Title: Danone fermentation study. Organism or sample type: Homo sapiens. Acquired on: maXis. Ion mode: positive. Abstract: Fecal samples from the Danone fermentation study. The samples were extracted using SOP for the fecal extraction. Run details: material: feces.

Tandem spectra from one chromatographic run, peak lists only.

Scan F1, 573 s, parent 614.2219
117.1127 (I=100)
233.2185 (I=93)
108.1065 (I=76)
175.1668 (I=71)
87.0585 (I=60)
215.1933 (I=59)
611.5126 (I=47)
612.5110 (I=43)
447.3738 (I=42)
115.0944 (I=39)
81.0458 (I=39)
101.1142 (I=38)
166.1572 (I=33)
195.8405 (I=27)
186.1580 (I=27)
200.1548 (I=26)
157.1369 (I=23)
445.3655 (I=22)
389.3226 (I=21)
429.3615 (I=21)
612.0140 (I=20)
390.3430 (I=19)
291.2567 (I=18)
137.1300 (I=16)
244.2110 (I=16)
505.4277 (I=16)
251.2301 (I=16)
563.4761 (I=16)
97.0872 (I=15)
255.2010 (I=15)
515.4322 (I=14)
573.4628 (I=14)
196.1723 (I=14)
303.2739 (I=14)
483.4487 (I=13)
600.5898 (I=13)

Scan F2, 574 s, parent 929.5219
929.5209 (I=100)
505.5280 (I=14)
117.1351 (I=14)
679.7162 (I=14)
621.6570 (I=14)
563.5900 (I=13)
927.0391 (I=12)
795.8386 (I=11)
927.5430 (I=10)
447.4719 (I=10)
737.7800 (I=10)
680.7172 (I=10)
175.1977 (I=8)
853.9148 (I=8)
99.1169 (I=7)
738.7843 (I=6)
922.0115 (I=6)
911.9634 (I=6)
244.2618 (I=5)
506.5279 (I=5)
157.1823 (I=5)
921.5127 (I=5)
389.3995 (I=5)
796.8527 (I=5)
619.6278 (I=5)
115.1203 (I=4)
159.1982 (I=4)
418.4489 (I=4)
445.4522 (I=4)
302.3207 (I=4)
81.0616 (I=4)
921.0134 (I=4)
101.1324 (I=4)
233.2636 (I=4)
622.6542 (I=4)
186.1937 (I=4)

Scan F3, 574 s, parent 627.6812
186.1964 (I=100)
447.4603 (I=82)
247.9242 (I=73)
99.1172 (I=68)
248.2605 (I=68)
505.5264 (I=66)
563.5941 (I=62)
215.2275 (I=61)
621.6575 (I=58)
117.1369 (I=55)
302.3188 (I=54)
233.2641 (I=52)
306.3229 (I=51)
267.2838 (I=50)
286.9656 (I=48)
438.4512 (I=47)
81.0602 (I=45)
244.2591 (I=45)
305.9937 (I=43)
574.6125 (I=42)
487.5099 (I=41)
409.4305 (I=37)
496.5178 (I=35)
622.3366 (I=34)
190.9733 (I=33)
157.1866 (I=30)
380.3948 (I=29)
175.1942 (I=27)
273.2888 (I=27)
273.7910 (I=27)
157.1626 (I=26)

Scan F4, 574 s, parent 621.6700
619.6013 (I=100)
247.9219 (I=61)
447.4634 (I=53)
619.6619 (I=47)
505.5265 (I=40)
313.3150 (I=38)
438.4621 (I=37)
101.1356 (I=35)
619.3193 (I=35)
467.4844 (I=34)
81.0625 (I=34)
117.1357 (I=32)
563.5892 (I=29)
175.1992 (I=29)
302.3244 (I=28)
228.9054 (I=28)
99.1196 (I=28)
618.9743 (I=26)
267.2791 (I=26)
371.3793 (I=26)
409.4239 (I=25)
496.5186 (I=25)
273.2914 (I=25)
157.1821 (I=23)
186.1949 (I=23)
233.2616 (I=21)
603.6450 (I=21)
215.2240 (I=19)
331.3369 (I=19)
506.5410 (I=18)
389.3929 (I=18)
380.3860 (I=17)
400.4091 (I=17)
503.5126 (I=16)
325.3405 (I=16)
497.0220 (I=16)

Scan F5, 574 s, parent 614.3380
117.1344 (I=100)
137.1569 (I=73)
186.1953 (I=65)
166.1927 (I=58)
108.1272 (I=57)
611.6245 (I=57)
215.2270 (I=56)
81.0628 (I=53)
195.8790 (I=53)
99.1168 (I=48)
115.1183 (I=48)
233.2604 (I=46)
175.1998 (I=41)
563.5883 (I=34)
101.1340 (I=33)
291.3280 (I=30)
254.2743 (I=29)
157.1624 (I=28)
273.2896 (I=28)
157.1765 (I=26)
612.6323 (I=26)
447.4623 (I=25)
87.0773 (I=24)
389.3912 (I=22)
259.9457 (I=21)
235.2575 (I=21)
505.5234 (I=21)
612.1173 (I=19)
611.6671 (I=18)
506.5295 (I=18)
612.1588 (I=18)
445.4584 (I=17)
255.2541 (I=17)
485.5115 (I=16)
206.2177 (I=16)
372.3776 (I=15)

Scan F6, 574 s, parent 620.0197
247.9254 (I=100)
117.1344 (I=92)
467.4937 (I=91)
447.4614 (I=88)
267.2798 (I=72)
244.2572 (I=63)
175.1988 (I=59)
389.3959 (I=58)
215.2254 (I=55)
99.1177 (I=53)
81.0613 (I=49)
157.1816 (I=43)
409.4194 (I=43)
505.5263 (I=42)
302.3224 (I=41)
248.2593 (I=41)
438.9640 (I=41)
563.5884 (I=41)
186.1949 (I=40)
409.9223 (I=38)
617.6362 (I=37)
157.1628 (I=35)
273.7865 (I=33)
429.4391 (I=32)
322.3235 (I=30)
380.3919 (I=30)
497.0270 (I=29)
351.3598 (I=29)
233.2635 (I=27)
380.8894 (I=25)
525.5441 (I=25)
555.0845 (I=25)
506.5268 (I=24)
573.5748 (I=24)
487.5090 (I=24)
331.3413 (I=23)

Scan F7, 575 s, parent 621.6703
619.6015 (I=100)
186.1947 (I=71)
247.9235 (I=61)
117.1353 (I=50)
81.0618 (I=45)
244.2596 (I=45)
389.4032 (I=37)
175.1987 (I=35)
447.4614 (I=29)
302.3200 (I=28)
157.1624 (I=28)
409.4253 (I=28)
99.1175 (I=26)
273.2897 (I=26)
505.5304 (I=24)
267.2796 (I=24)
618.9807 (I=22)
380.3907 (I=22)
619.6818 (I=21)
496.5137 (I=20)
467.4874 (I=18)
331.3461 (I=18)
248.2563 (I=17)
215.2253 (I=17)
305.9867 (I=17)
371.3841 (I=16)
286.9612 (I=16)
563.5938 (I=16)
390.4008 (I=15)
467.9890 (I=15)
233.2667 (I=15)
497.0275 (I=15)
157.1806 (I=14)
438.9535 (I=14)
115.1183 (I=14)
101.1324 (I=14)

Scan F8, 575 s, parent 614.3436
117.1347 (I=100)
108.1266 (I=63)
215.2335 (I=61)
175.1974 (I=52)
612.1205 (I=45)
87.0755 (I=42)
166.1913 (I=41)
611.6296 (I=38)
447.4662 (I=37)
137.1586 (I=34)
115.1195 (I=32)
505.5329 (I=32)
81.0615 (I=26)
186.1927 (I=25)
233.2620 (I=25)
99.1147 (I=24)
273.2868 (I=22)
195.2193 (I=21)
389.3943 (I=21)
118.1389 (I=20)
224.2533 (I=20)
157.1795 (I=19)
235.2434 (I=19)
563.5942 (I=19)
612.6282 (I=19)
293.3061 (I=18)
195.8794 (I=16)
309.3499 (I=16)
271.3138 (I=15)
398.4294 (I=15)
189.0181 (I=14)
204.2312 (I=14)
253.9467 (I=12)
302.8219 (I=12)
427.4811 (I=12)
244.2549 (I=11)

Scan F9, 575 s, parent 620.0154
117.1344 (I=100)
302.3190 (I=63)
81.0602 (I=58)
438.4584 (I=57)
247.9228 (I=55)
380.3929 (I=44)
389.3997 (I=43)
233.2648 (I=39)
267.2791 (I=37)
157.1632 (I=36)
331.3516 (I=33)
409.4241 (I=32)
215.2284 (I=29)
505.5229 (I=28)
244.7638 (I=25)
487.5099 (I=25)
447.4578 (I=24)
87.0749 (I=24)
273.2759 (I=23)
525.5506 (I=22)
248.2541 (I=21)
322.3235 (I=21)
351.3571 (I=21)
448.4672 (I=21)
497.0120 (I=21)
305.9934 (I=20)
371.3826 (I=20)
101.1329 (I=20)
545.5666 (I=20)
273.7896 (I=19)
438.9576 (I=19)
175.2008 (I=19)
309.3431 (I=18)
563.5912 (I=18)
618.1385 (I=18)
345.0328 (I=17)

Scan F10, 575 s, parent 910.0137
175.2004 (I=100)
291.3268 (I=98)
117.1358 (I=91)
233.2603 (I=68)
262.2974 (I=60)
115.1195 (I=58)
87.0772 (I=33)
99.1171 (I=31)
108.1261 (I=30)
407.4586 (I=26)
291.8363 (I=26)
337.2340 (I=25)
483.5382 (I=22)
137.1536 (I=22)
204.2293 (I=21)
349.3910 (I=21)
287.8073 (I=21)
81.0620 (I=18)
262.2736 (I=18)
273.2942 (I=17)
234.2671 (I=15)
357.2712 (I=15)
320.8599 (I=14)
582.6706 (I=14)
466.5242 (I=13)
173.1874 (I=13)
233.7600 (I=13)
378.4236 (I=13)
531.5031 (I=13)
853.9097 (I=13)
145.1396 (I=13)
215.2251 (I=13)
166.1935 (I=12)
176.2072 (I=12)
821.8807 (I=12)
906.2969 (I=12)

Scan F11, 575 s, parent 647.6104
337.2322 (I=100)
647.6063 (I=32)
338.2331 (I=7)
337.2772 (I=3)
645.7432 (I=2)
640.6633 (I=2)
115.1176 (I=2)
618.9934 (I=2)
175.2017 (I=2)
185.1976 (I=2)
206.8008 (I=2)
143.1388 (I=2)
255.0536 (I=2)
147.1052 (I=2)
137.1576 (I=2)
496.5324 (I=2)
209.1091 (I=2)
291.3153 (I=2)
337.1480 (I=2)
562.0188 (I=2)
262.2301 (I=1)
81.0946 (I=1)
156.8054 (I=1)
215.2243 (I=1)
259.1870 (I=1)
261.2390 (I=1)
477.5087 (I=1)
484.9603 (I=1)
103.1154 (I=1)
629.7084 (I=1)
327.3280 (I=1)
365.2992 (I=1)
400.9354 (I=1)

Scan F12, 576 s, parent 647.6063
337.2313 (I=100)
647.6106 (I=37)
338.2328 (I=10)
645.7610 (I=3)
217.1858 (I=2)
329.6923 (I=2)
337.1825 (I=2)
175.1941 (I=2)
233.2689 (I=2)
365.2706 (I=2)
215.2184 (I=2)
155.1133 (I=2)
629.9999 (I=2)
101.1081 (I=2)
262.3033 (I=2)
613.6213 (I=2)
286.9674 (I=2)
515.5321 (I=2)
303.2707 (I=2)
330.3378 (I=2)
601.1874 (I=2)
643.7217 (I=2)
367.3222 (I=2)
175.1828 (I=2)
282.3040 (I=2)
388.4378 (I=2)
611.8436 (I=2)
610.5401 (I=2)
87.0724 (I=1)
223.1830 (I=1)
389.3856 (I=1)
469.4975 (I=1)

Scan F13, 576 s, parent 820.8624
820.8657 (I=100)
818.8873 (I=29)
818.3873 (I=24)
764.4704 (I=15)
797.8505 (I=15)
816.8668 (I=15)
337.2291 (I=13)
764.8134 (I=12)
157.1807 (I=11)
99.1200 (I=9)
365.2763 (I=9)
725.0196 (I=8)
766.5781 (I=7)
81.0620 (I=7)
238.2363 (I=7)
314.3229 (I=7)
235.7442 (I=7)
764.5565 (I=7)
798.3374 (I=6)
816.9344 (I=6)
486.5242 (I=6)
445.4465 (I=6)
103.9157 (I=5)
440.1441 (I=5)
673.6297 (I=5)
744.6194 (I=5)
798.4058 (I=5)
285.9279 (I=5)
763.0897 (I=5)
636.2314 (I=5)
765.4770 (I=5)
800.8993 (I=5)
208.2180 (I=5)
264.2823 (I=5)
777.7765 (I=5)
817.3347 (I=4)

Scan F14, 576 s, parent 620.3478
81.0614 (I=100)
117.1356 (I=72)
380.3900 (I=71)
438.4540 (I=69)
447.4645 (I=67)
467.4803 (I=61)
247.9251 (I=60)
389.4032 (I=54)
215.2275 (I=50)
505.5256 (I=50)
313.3142 (I=49)
186.1910 (I=47)
273.2907 (I=46)
302.3313 (I=43)
305.9884 (I=40)
563.5939 (I=40)
175.1980 (I=36)
496.5192 (I=35)
526.5480 (I=34)
437.4526 (I=32)
409.4216 (I=30)
331.3416 (I=29)
99.1170 (I=28)
617.6227 (I=28)
233.2573 (I=28)
371.3746 (I=28)
286.9740 (I=26)
438.9592 (I=26)
267.2838 (I=26)
387.3935 (I=26)
429.4443 (I=26)
616.8023 (I=26)
291.3224 (I=25)
351.3592 (I=25)
228.9044 (I=25)
554.5804 (I=25)

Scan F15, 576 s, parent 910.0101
117.1346 (I=100)
291.3223 (I=62)
175.1995 (I=62)
233.2623 (I=58)
115.1179 (I=56)
262.2960 (I=42)
87.0760 (I=34)
337.2354 (I=34)
118.1396 (I=32)
349.3874 (I=31)
137.1576 (I=29)
99.1182 (I=29)
425.4728 (I=28)
599.6645 (I=25)
173.1808 (I=24)
108.1279 (I=23)
292.3373 (I=23)
407.4504 (I=23)
233.7676 (I=21)
365.2634 (I=19)
907.9721 (I=19)
445.4958 (I=19)
204.2300 (I=18)
387.4195 (I=17)
505.5312 (I=16)
467.5039 (I=16)
541.5964 (I=16)
796.8381 (I=16)
906.9949 (I=16)
157.1801 (I=16)
287.2973 (I=16)
101.1324 (I=15)
186.1917 (I=15)
436.9847 (I=14)
417.4054 (I=13)
89.0941 (I=13)

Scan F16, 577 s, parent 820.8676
820.8689 (I=100)
818.8942 (I=43)
818.3843 (I=31)
337.2299 (I=16)
816.8734 (I=13)
157.1786 (I=8)
117.1357 (I=8)
264.2764 (I=7)
764.4894 (I=6)
812.4329 (I=6)
798.3597 (I=5)
797.8528 (I=5)
817.3786 (I=5)
87.0750 (I=4)
293.3176 (I=4)
764.8248 (I=4)
765.4528 (I=4)
150.8166 (I=4)
235.7469 (I=4)
819.1886 (I=4)
818.8035 (I=4)
440.0014 (I=3)
233.2592 (I=3)
718.7210 (I=3)
429.4389 (I=3)
731.7017 (I=3)
765.1909 (I=3)
817.9287 (I=3)
118.1406 (I=3)
258.2549 (I=3)
488.3490 (I=3)
769.3157 (I=3)
746.5146 (I=3)
817.8992 (I=3)
605.1232 (I=3)
757.5508 (I=3)

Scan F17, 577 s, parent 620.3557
117.1353 (I=100)
409.4252 (I=96)
244.2563 (I=89)
81.0631 (I=84)
186.1954 (I=82)
247.9252 (I=76)
447.4621 (I=69)
248.2583 (I=59)
157.1799 (I=57)
438.4576 (I=56)
273.2916 (I=55)
496.5190 (I=54)
115.1174 (I=47)
380.3933 (I=47)
175.2000 (I=45)
313.3152 (I=44)
467.4807 (I=43)
337.2303 (I=39)
302.3180 (I=38)
267.9106 (I=37)
233.2649 (I=37)
438.9525 (I=35)
603.6381 (I=35)
389.3796 (I=34)
563.5843 (I=33)
190.9719 (I=32)
101.1331 (I=32)
505.5208 (I=30)
618.1419 (I=30)
305.9865 (I=28)
342.3464 (I=28)
526.0497 (I=26)
617.6542 (I=26)
573.5788 (I=25)
166.1925 (I=24)
371.3783 (I=24)

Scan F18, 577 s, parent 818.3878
814.8478 (I=100)
815.3450 (I=65)
815.8474 (I=63)
816.3716 (I=60)
818.3798 (I=24)
816.8521 (I=23)
157.1823 (I=21)
797.8420 (I=19)
365.2802 (I=17)
99.1170 (I=16)
87.0820 (I=14)
764.4969 (I=14)
585.5861 (I=12)
798.3505 (I=11)
291.3265 (I=10)
815.7280 (I=10)
791.8337 (I=10)
264.7154 (I=10)
765.1539 (I=10)
145.1427 (I=9)
655.5828 (I=9)
814.4490 (I=9)
816.0579 (I=9)
252.7477 (I=9)
764.8196 (I=9)
290.8266 (I=9)
496.5247 (I=9)
794.8376 (I=9)
753.9979 (I=8)
766.8178 (I=8)
175.1984 (I=8)
193.1901 (I=8)
797.7939 (I=8)

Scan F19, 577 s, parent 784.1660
784.1649 (I=100)
781.4919 (I=29)
781.8148 (I=28)
782.5058 (I=26)
117.1346 (I=17)
782.1510 (I=14)
87.0776 (I=14)
365.2820 (I=13)
423.4364 (I=12)
325.3364 (I=11)
291.3253 (I=11)
215.2414 (I=11)
525.5560 (I=10)
782.3278 (I=10)
175.1960 (I=10)
331.3684 (I=10)
452.9021 (I=10)
782.1915 (I=9)
674.2333 (I=9)
387.3719 (I=9)
756.1685 (I=8)
273.2879 (I=8)
344.6989 (I=7)
538.8547 (I=7)
326.0100 (I=7)
737.7837 (I=7)
779.8338 (I=7)

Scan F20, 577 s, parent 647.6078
337.2325 (I=100)
338.2338 (I=9)
322.3257 (I=2)
645.7159 (I=2)
215.1779 (I=2)
362.3733 (I=2)
273.2843 (I=2)
539.5656 (I=1)
356.3197 (I=1)
189.1942 (I=1)
481.3202 (I=1)
587.7851 (I=1)
184.2078 (I=1)
601.6594 (I=1)
629.3278 (I=1)
161.1614 (I=1)
383.7424 (I=1)
543.5627 (I=1)
645.3636 (I=1)
117.1333 (I=1)
191.2071 (I=1)
255.0645 (I=1)
264.2776 (I=1)
287.1799 (I=1)
301.2585 (I=1)
273.1037 (I=1)
617.7544 (I=1)
197.1450 (I=1)
313.2450 (I=1)
645.1656 (I=1)
190.9696 (I=1)
390.3638 (I=1)
643.3119 (I=1)

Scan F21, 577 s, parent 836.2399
836.2377 (I=100)
833.2606 (I=18)
833.7657 (I=18)
337.1702 (I=9)
784.0264 (I=9)
172.1039 (I=9)
87.0621 (I=8)
400.3354 (I=8)
186.1462 (I=7)
783.3332 (I=7)
757.6544 (I=7)
331.2735 (I=6)
338.1705 (I=6)
365.1965 (I=6)
181.0820 (I=6)
418.3641 (I=6)
442.1897 (I=6)
727.8651 (I=6)
834.2790 (I=6)
177.1364 (I=5)
834.7224 (I=5)
271.2019 (I=5)
325.9577 (I=5)
217.1519 (I=5)
331.6633 (I=5)
333.3529 (I=5)
447.3829 (I=5)
495.4160 (I=5)
203.1708 (I=5)
525.4581 (I=5)
667.5329 (I=5)
749.1390 (I=5)
782.9568 (I=5)
783.9435 (I=5)
443.4099 (I=5)
784.3242 (I=5)

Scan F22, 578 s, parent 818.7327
815.6986 (I=100)
814.6927 (I=73)
815.1892 (I=69)
797.7074 (I=56)
816.7126 (I=49)
815.7557 (I=42)
816.2108 (I=32)
157.1539 (I=26)
99.1004 (I=25)
337.1660 (I=19)
764.3325 (I=18)
338.1629 (I=17)
553.4719 (I=16)
764.6664 (I=16)
817.2201 (I=15)
320.2705 (I=14)
798.1985 (I=14)
798.7148 (I=13)
215.2039 (I=12)
791.9203 (I=11)
313.2527 (I=11)
661.5670 (I=11)
764.7123 (I=11)
117.1126 (I=11)
282.2644 (I=11)
374.3302 (I=11)
198.1259 (I=10)
816.3978 (I=10)
815.4375 (I=10)
160.1373 (I=9)
186.1572 (I=9)
226.1591 (I=9)
728.1179 (I=9)
793.6978 (I=9)

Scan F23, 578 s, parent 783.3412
783.3373 (I=100)
781.3425 (I=37)
87.0610 (I=28)
781.6910 (I=26)
117.1135 (I=23)
603.5197 (I=20)
81.0463 (I=19)
779.6659 (I=17)
99.0993 (I=16)
305.3587 (I=16)
698.5821 (I=14)
157.1449 (I=13)
780.0267 (I=13)
233.2188 (I=11)
445.3161 (I=11)
598.0287 (I=11)
257.2106 (I=11)
365.2053 (I=10)
474.4081 (I=10)
446.2859 (I=10)
123.1120 (I=10)
295.9130 (I=10)
525.4674 (I=9)
726.6254 (I=9)
780.6866 (I=9)
505.4239 (I=9)
589.5217 (I=9)
190.9379 (I=8)
203.1636 (I=8)
692.5692 (I=8)

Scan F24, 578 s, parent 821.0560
821.0546 (I=100)
818.0743 (I=41)
818.5794 (I=39)
798.0614 (I=17)
157.1231 (I=17)
797.5483 (I=13)
819.0844 (I=12)
764.5276 (I=11)
337.1068 (I=11)
117.0904 (I=6)
764.2112 (I=6)
818.4976 (I=6)
817.2188 (I=6)
233.1752 (I=6)
819.0449 (I=5)
215.1270 (I=5)
800.1245 (I=5)
101.0970 (I=4)
175.1332 (I=4)
818.1762 (I=4)
818.9300 (I=4)
748.5963 (I=4)
783.2017 (I=4)
133.9763 (I=4)
319.1956 (I=4)
798.4254 (I=4)
818.3997 (I=4)
493.0050 (I=3)
764.8717 (I=3)
87.0429 (I=3)
377.2390 (I=3)
802.9632 (I=3)
817.6166 (I=3)
175.0789 (I=3)

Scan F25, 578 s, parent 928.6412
679.4599 (I=100)
928.6479 (I=94)
87.0448 (I=79)
908.1190 (I=79)
795.5417 (I=79)
621.4189 (I=76)
505.3359 (I=71)
737.5012 (I=67)
853.5865 (I=62)
447.2956 (I=59)
563.3823 (I=50)
175.1324 (I=45)
117.0917 (I=43)
907.6183 (I=40)
911.6332 (I=38)
680.4664 (I=36)
389.2524 (I=34)
622.4291 (I=33)
157.1246 (I=30)
854.5810 (I=30)
908.6130 (I=29)
738.4965 (I=27)
796.5460 (I=27)
331.2280 (I=25)
429.2790 (I=24)
313.1948 (I=24)
337.0963 (I=21)
793.5333 (I=20)
81.0310 (I=20)
448.2950 (I=20)
331.1931 (I=19)
739.5089 (I=19)
99.0807 (I=18)
921.1360 (I=18)
233.1689 (I=18)
271.1512 (I=18)

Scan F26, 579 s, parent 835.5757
835.5748 (I=100)
833.1002 (I=26)
833.6032 (I=19)
117.0903 (I=15)
337.0991 (I=13)
81.0312 (I=10)
87.0433 (I=10)
783.1968 (I=10)
815.5534 (I=7)
157.1191 (I=5)
215.1611 (I=5)
447.2885 (I=5)
80.0672 (I=5)
209.1065 (I=5)
832.3160 (I=5)
207.1249 (I=5)
720.2778 (I=5)
596.8859 (I=5)
245.1667 (I=5)
389.2671 (I=5)
159.1410 (I=5)
243.1485 (I=5)
583.4306 (I=5)
603.3939 (I=5)
808.0421 (I=5)
124.0576 (I=5)
640.9379 (I=5)
791.9666 (I=5)
771.0154 (I=4)
832.6485 (I=4)
833.6711 (I=4)
172.0726 (I=4)
291.2383 (I=4)

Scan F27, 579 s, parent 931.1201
931.1233 (I=100)
929.1656 (I=65)
928.6450 (I=31)
928.1451 (I=25)
621.4167 (I=12)
87.0448 (I=10)
679.4590 (I=8)
795.5395 (I=7)
907.6296 (I=6)
563.3760 (I=6)
908.1246 (I=6)
737.4999 (I=5)
331.2069 (I=5)
505.3401 (I=5)
157.1232 (I=5)
853.5876 (I=4)
908.6301 (I=4)
447.2905 (I=4)
117.0906 (I=4)
927.6918 (I=4)
921.1539 (I=4)
911.6240 (I=4)
738.5103 (I=4)
920.6624 (I=4)
926.6849 (I=4)
115.0764 (I=3)
203.1283 (I=3)
258.1649 (I=3)
302.2079 (I=3)
235.1622 (I=3)
622.4203 (I=3)
927.1869 (I=3)
620.4050 (I=3)
99.0774 (I=3)
389.2694 (I=2)
855.6231 (I=2)

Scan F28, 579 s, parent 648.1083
337.1047 (I=100)
648.1087 (I=36)
338.1083 (I=11)
273.1923 (I=4)
389.2762 (I=3)
215.1369 (I=3)
646.3869 (I=3)
233.1716 (I=3)
339.1040 (I=3)
302.2070 (I=3)
447.3011 (I=2)
251.1592 (I=2)
645.1174 (I=2)
645.5068 (I=2)
646.4413 (I=2)
186.1273 (I=2)
645.5737 (I=2)
256.9518 (I=2)
331.2047 (I=2)
306.2033 (I=2)
646.5860 (I=2)
583.7822 (I=2)
101.0714 (I=2)
108.0895 (I=2)
621.4188 (I=2)
639.3373 (I=2)
117.0918 (I=2)
175.1298 (I=2)
209.0054 (I=2)
305.2005 (I=2)
344.2292 (I=2)
371.2397 (I=2)

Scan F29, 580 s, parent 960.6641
960.6689 (I=100)
958.6847 (I=17)
337.1014 (I=14)
958.1876 (I=12)
873.5833 (I=9)
957.6823 (I=8)
957.1783 (I=8)
203.1282 (I=5)
873.0887 (I=5)
173.1251 (I=5)
930.6146 (I=5)
793.5674 (I=4)
853.5709 (I=4)
958.0104 (I=4)
958.1217 (I=4)
233.1689 (I=4)
398.2321 (I=3)
311.6906 (I=3)
583.3861 (I=3)
365.1352 (I=3)
792.6250 (I=3)
958.3295 (I=3)
101.0712 (I=3)
396.3786 (I=3)
208.9085 (I=3)
329.1944 (I=3)
608.5027 (I=3)
737.4940 (I=3)
931.1054 (I=3)
271.0799 (I=3)
369.2575 (I=3)
505.3222 (I=3)
887.6730 (I=3)
447.2940 (I=3)
87.0414 (I=2)
453.3181 (I=2)

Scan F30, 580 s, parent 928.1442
928.1423 (I=100)
87.0434 (I=57)
117.0893 (I=37)
907.6189 (I=36)
447.2923 (I=24)
505.3311 (I=21)
926.1627 (I=21)
908.1132 (I=19)
737.5015 (I=18)
203.1258 (I=17)
925.6448 (I=17)
389.2549 (I=16)
679.4611 (I=15)
429.2847 (I=14)
621.4136 (I=14)
853.5817 (I=14)
908.6201 (I=14)
878.6020 (I=12)
909.1264 (I=12)
99.0814 (I=11)
795.5342 (I=11)
563.3790 (I=10)
924.0062 (I=10)
881.5683 (I=10)
115.0761 (I=10)
101.0941 (I=9)
796.5477 (I=9)
88.0342 (I=9)
233.1723 (I=9)
925.7189 (I=9)
879.5827 (I=8)
735.4844 (I=8)
622.4228 (I=8)
738.5019 (I=8)
313.2021 (I=8)
244.1787 (I=7)

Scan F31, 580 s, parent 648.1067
337.1043 (I=100)
648.1093 (I=34)
338.1082 (I=12)
175.1359 (I=5)
117.0915 (I=4)
389.2375 (I=4)
629.4241 (I=4)
273.1914 (I=3)
380.2593 (I=2)
646.4277 (I=2)
563.3740 (I=2)
115.0751 (I=2)
645.4489 (I=2)
645.4850 (I=2)
247.8299 (I=2)
186.1296 (I=2)
452.8269 (I=2)
215.1414 (I=2)
335.1808 (I=2)
640.7657 (I=1)
247.1591 (I=1)
267.1775 (I=1)
305.8692 (I=1)
429.2880 (I=1)

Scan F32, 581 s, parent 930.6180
930.6218 (I=100)
928.1415 (I=25)
928.6431 (I=25)
87.0438 (I=11)
908.1176 (I=8)
907.6138 (I=5)
908.6262 (I=4)
99.0783 (I=3)
447.2913 (I=3)
909.1218 (I=3)
261.1683 (I=3)
927.6906 (I=2)
926.6714 (I=2)
853.5926 (I=2)
117.0904 (I=2)
621.4210 (I=2)
203.1258 (I=2)
878.5927 (I=2)
795.5416 (I=2)
927.1925 (I=2)
233.1736 (I=2)
679.4559 (I=2)
229.1423 (I=2)
926.1702 (I=2)
505.3430 (I=2)
928.8715 (I=2)
737.4963 (I=2)
273.1914 (I=2)
879.5869 (I=1)
563.3672 (I=1)
302.2137 (I=1)
81.0303 (I=1)
475.2845 (I=1)
506.3369 (I=1)
844.5864 (I=1)

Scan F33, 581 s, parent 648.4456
337.1046 (I=100)
648.4449 (I=64)
338.1081 (I=13)
117.0916 (I=6)
186.1237 (I=4)
646.4556 (I=4)
389.2460 (I=4)
646.4319 (I=3)
233.1719 (I=3)
273.1847 (I=3)
505.3286 (I=3)
380.2467 (I=2)
640.7922 (I=2)
646.7853 (I=2)
371.2423 (I=2)
99.0794 (I=2)
360.2322 (I=2)
646.9187 (I=2)
254.9592 (I=2)
331.2126 (I=2)
175.1249 (I=2)
302.2029 (I=2)
256.1614 (I=2)
215.1436 (I=2)
630.5987 (I=2)

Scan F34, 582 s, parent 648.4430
337.1048 (I=100)
648.4431 (I=84)
338.1088 (I=15)
117.0925 (I=10)
215.1465 (I=7)
186.1273 (I=6)
247.8284 (I=4)
646.4407 (I=4)
233.1757 (I=3)
447.2918 (I=3)
646.1190 (I=3)
646.7885 (I=3)
81.0304 (I=3)
409.2619 (I=2)
563.3820 (I=2)
267.8495 (I=2)
254.9552 (I=2)
302.2139 (I=2)
157.1222 (I=2)
229.1498 (I=2)
305.8700 (I=2)
622.4110 (I=2)
646.6613 (I=2)
445.2764 (I=2)
342.2174 (I=2)
99.0814 (I=2)
115.0767 (I=2)
640.4395 (I=2)

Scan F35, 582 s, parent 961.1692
961.1700 (I=100)
959.6608 (I=23)
958.1878 (I=15)
958.6921 (I=13)
959.1920 (I=9)
957.6697 (I=5)
542.0733 (I=4)
117.0926 (I=4)
447.2955 (I=4)
621.4219 (I=3)
737.5049 (I=3)
959.5705 (I=3)
175.1297 (I=3)
795.5444 (I=3)
679.4455 (I=3)
931.6367 (I=2)
957.1829 (I=2)
796.5446 (I=2)
957.2223 (I=2)
854.5842 (I=2)
853.5972 (I=2)
930.6044 (I=2)
958.3448 (I=2)
337.1018 (I=2)
505.3405 (I=2)
874.6221 (I=2)
387.2409 (I=2)
957.3145 (I=2)
958.9962 (I=2)
930.6820 (I=2)
99.0827 (I=1)
101.0695 (I=1)
561.3651 (I=1)
563.3718 (I=1)
310.2025 (I=1)
795.5914 (I=1)

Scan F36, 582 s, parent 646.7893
337.1058 (I=100)
117.0903 (I=10)
267.1808 (I=10)
438.2876 (I=8)
175.1339 (I=8)
409.2691 (I=8)
157.1231 (I=7)
244.1623 (I=6)
233.1743 (I=6)
338.1082 (I=6)
447.2928 (I=6)
247.8325 (I=5)
286.8627 (I=5)
380.2520 (I=5)
563.3738 (I=4)
185.1296 (I=4)
525.3550 (I=4)
313.2082 (I=4)
643.4874 (I=4)
275.0457 (I=4)
272.1832 (I=4)
389.2351 (I=4)
264.8577 (I=4)
640.7702 (I=4)

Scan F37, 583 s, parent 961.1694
961.1667 (I=100)
959.6661 (I=19)
958.6902 (I=15)
958.1903 (I=14)
959.1913 (I=9)
957.1885 (I=3)
957.6743 (I=3)
117.0904 (I=3)
563.3737 (I=2)
679.4607 (I=2)
737.5033 (I=2)
795.5571 (I=2)
337.0996 (I=2)
447.2980 (I=1)
853.5786 (I=1)
931.6211 (I=1)
389.2578 (I=1)
621.4406 (I=1)
157.1245 (I=1)
313.1954 (I=1)
619.4005 (I=1)
233.1751 (I=1)
622.4235 (I=1)
912.6348 (I=1)
99.0842 (I=1)
175.1330 (I=1)
365.1318 (I=1)
273.1892 (I=1)
445.2820 (I=1)
874.1104 (I=1)
950.6611 (I=1)
957.9580 (I=1)
186.1228 (I=1)
949.6837 (I=1)
958.0620 (I=1)

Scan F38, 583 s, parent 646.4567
337.1050 (I=100)
175.1308 (I=34)
186.1220 (I=24)
267.1783 (I=20)
646.4645 (I=17)
117.0892 (I=17)
338.1056 (I=16)
447.2912 (I=14)
215.1437 (I=12)
244.1661 (I=12)
247.8258 (I=11)
503.3162 (I=11)
505.3282 (I=11)
99.0789 (I=10)
331.2153 (I=10)
561.3679 (I=10)
563.3676 (I=10)
305.8742 (I=10)
115.0725 (I=10)
380.2521 (I=9)
623.4334 (I=9)
409.2727 (I=8)
608.4293 (I=8)
233.1812 (I=8)
313.1962 (I=8)
325.2188 (I=7)

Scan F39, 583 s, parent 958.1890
958.1872 (I=100)
175.1340 (I=18)
679.4518 (I=18)
795.5447 (I=17)
563.3754 (I=17)
233.1738 (I=16)
737.5011 (I=16)
447.2976 (I=15)
955.7346 (I=14)
738.4950 (I=14)
117.0895 (I=14)
853.5959 (I=14)
796.5489 (I=13)
621.4218 (I=12)
953.6442 (I=11)
564.3747 (I=11)
487.3242 (I=11)
873.0789 (I=10)
622.4172 (I=10)
506.3471 (I=10)
255.1509 (I=9)
505.3346 (I=9)
911.5922 (I=9)
879.5942 (I=8)
619.4070 (I=8)
911.6440 (I=8)
954.6384 (I=8)
623.4316 (I=7)
882.5723 (I=7)
956.3267 (I=7)

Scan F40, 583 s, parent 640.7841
638.0865 (I=100)
638.4359 (I=78)
186.1226 (I=61)
117.0917 (I=58)
81.0305 (I=56)
337.1010 (I=53)
99.0795 (I=46)
267.1779 (I=41)
638.7565 (I=40)
175.1317 (I=35)
157.1220 (I=34)
325.1992 (I=31)
447.2902 (I=29)
563.3660 (I=27)
545.3633 (I=25)
408.2539 (I=24)
525.3533 (I=23)
637.4285 (I=23)
639.1019 (I=21)
306.2147 (I=21)
380.7410 (I=20)
204.1544 (I=20)
372.2339 (I=20)
331.2087 (I=20)
342.2202 (I=19)
286.8508 (I=19)
458.8292 (I=19)
503.3235 (I=19)
564.3705 (I=19)
247.8330 (I=19)
255.1592 (I=18)
621.4208 (I=18)
409.2493 (I=18)
446.2824 (I=17)
244.1593 (I=17)
389.2579 (I=16)
